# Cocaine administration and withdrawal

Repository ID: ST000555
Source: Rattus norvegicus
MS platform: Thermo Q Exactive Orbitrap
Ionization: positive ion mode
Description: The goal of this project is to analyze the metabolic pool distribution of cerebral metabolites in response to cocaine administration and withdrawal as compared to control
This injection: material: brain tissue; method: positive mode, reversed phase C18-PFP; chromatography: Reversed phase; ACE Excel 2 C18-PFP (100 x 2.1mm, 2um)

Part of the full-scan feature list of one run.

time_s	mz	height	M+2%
203	757.2	4.5e4	-
203	175.0	3.9e4	-
203	719.2	3.9e4	-
203	756.4	3.5e4	-
203	877.6	3.5e4	-
203	807.0	3.4e4	-
203	878.5	3.3e4	-
203	894.7	3.2e4	-
203	841.9	3.2e4	-
203	804.5	3.1e4	-
204	896.7	7.7e4	-
204	860.2	7.4e4	-
204	948.4	5.6e4	-
204	874.5	4.2e4	-
204	890.6	3.4e4	-
204	947.2	3.2e4	-
204	679.3	3.1e4	-
204	837.5	7.0e4	-
204	838.0	3.7e4	-
204	791.3	6.5e4	-
205	758.0	3.8e4	-
205	546.8	3.6e4	-
205	926.9	3.3e4	-
205	184.1	8.5e4	-
205	244.2	5.6e4	-
205	881.6	5.2e4	-
205	847.0	4.4e4	-
205	931.1	3.5e4	-
205	331.1	3.4e4	-
206	882.0	8.0e4	-
206	983.1	4.1e4	-
206	920.4	3.8e4	-
206	355.1	3.6e4	-
206	377.2	5.7e4	-
206	923.3	5.7e4	-
206	372.3	4.4e4	-
206	263.3	3.5e4	-
206	474.0	3.2e4	-
207	918.4	4.3e4	-
207	931.6	4.2e4	-
